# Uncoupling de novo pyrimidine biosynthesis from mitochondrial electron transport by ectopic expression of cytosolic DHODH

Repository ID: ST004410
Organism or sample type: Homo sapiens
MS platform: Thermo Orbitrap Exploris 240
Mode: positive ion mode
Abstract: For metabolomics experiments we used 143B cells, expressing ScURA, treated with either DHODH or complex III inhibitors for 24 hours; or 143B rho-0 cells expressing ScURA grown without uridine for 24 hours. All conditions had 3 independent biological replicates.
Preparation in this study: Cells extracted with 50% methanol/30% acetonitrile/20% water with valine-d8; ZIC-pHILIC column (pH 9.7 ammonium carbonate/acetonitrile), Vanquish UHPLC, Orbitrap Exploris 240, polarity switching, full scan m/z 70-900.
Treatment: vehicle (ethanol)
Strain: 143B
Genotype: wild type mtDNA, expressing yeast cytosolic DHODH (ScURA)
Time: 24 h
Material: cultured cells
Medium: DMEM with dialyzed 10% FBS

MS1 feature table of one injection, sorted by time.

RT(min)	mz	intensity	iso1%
1.46	200.201	1.3e5	-
1.46	286.165	1.2e5	-
1.46	218.154	1.2e5	-
1.48	163.133	9.8e5	-
1.48	228.159	5.6e5	-
1.48	171.102	3.8e5	-
1.48	272.258	3.6e5	-
1.48	169.122	3.2e5	-
1.48	371.327	3.1e5	-
1.48	153.091	2.9e5	-
1.48	233.081	2.1e5	-
1.48	215.128	2.1e5	-
1.48	216.196	2.0e5	-
1.48	123.080	1.9e5	-
1.48	178.123	1.8e5	-
1.48	211.097	1.6e5	-
1.48	178.159	1.4e5	-
1.48	151.112	1.4e5	-
1.48	399.358	1.2e5	-
1.49	300.290	4.3e5	-
1.49	257.222	3.3e5	-
1.49	392.171	2.8e5	-
1.49	193.122	2.6e5	-
1.49	420.202	2.1e5	-
1.49	518.322	1.9e5	-
1.49	123.117	1.9e5	-
1.49	362.254	1.9e5	-
1.49	97.065	1.8e5	-
1.49	238.143	1.6e5	-
1.49	225.196	1.4e5	-
1.49	336.202	1.4e5	-
1.49	239.107	1.3e5	-
1.51	183.102	1.0e6	-
1.51	184.170	4.9e5	-
1.51	179.128	4.7e5	-
1.51	155.107	4.6e5	-
1.51	275.233	4.1e5	-
1.51	327.201	4.0e5	-
1.51	197.117	3.6e5	-
1.51	166.159	3.0e5	-
1.51	419.241	2.5e5	-
1.51	253.155	2.5e5	-
1.51	179.107	2.3e5	-
1.51	330.228	1.8e5	-
1.51	194.154	1.7e5	-
1.51	263.143	1.7e5	-
1.51	269.099	1.7e5	-
1.51	146.118	1.4e5	-
1.51	204.138	1.4e5	-
1.51	168.138	1.3e5	-
1.51	357.133	1.3e5	-
1.51	164.107	1.3e5	-
1.51	167.143	1.3e5	-
1.51	115.075	1.3e5	-
1.51	371.228	1.2e5	-
1.51	189.091	1.2e5	-
1.51	220.133	1.2e5	-
1.51	262.165	1.1e5	-
1.51	176.107	1.0e5	-
1.52	343.296	1.2e6	22
1.52	231.170	1.1e6	-
1.52	172.133	9.7e5	-
1.52	180.102	7.3e5	-
1.52	193.144	6.4e5	-
1.52	174.149	5.0e5	-
1.52	213.149	4.0e5	-
1.52	243.207	3.0e5	-
1.52	165.091	2.9e5	-
1.52	229.191	2.6e5	-
1.52	240.159	2.5e5	-
1.52	117.091	2.3e5	-
1.52	402.249	2.3e5	-
1.52	312.183	1.7e5	-
1.52	196.118	1.7e5	-
1.52	136.112	1.6e5	-
1.52	179.091	1.6e5	-
1.52	173.117	1.6e5	-
1.52	109.101	1.5e5	-
1.52	208.133	1.5e5	-
1.52	149.096	1.1e5	-
1.54	165.112	1.0e6	-
1.54	167.107	9.3e5	-
1.54	306.181	6.8e5	-
1.54	156.138	6.3e5	-
1.54	185.128	4.1e5	-
1.54	218.139	3.6e5	-
1.54	258.170	3.5e5	-
1.54	209.138	3.4e5	-
1.54	122.096	3.3e5	-
1.54	246.170	2.8e5	-
1.54	141.091	2.6e5	-
1.54	260.186	2.3e5	-
1.54	199.133	2.0e5	-
1.54	164.071	1.8e5	-
1.54	260.149	1.7e5	-
1.54	258.134	1.5e5	-
1.54	210.149	1.5e5	-
1.54	224.128	1.5e5	-
1.54	158.118	1.5e5	-
1.54	95.086	1.3e5	-
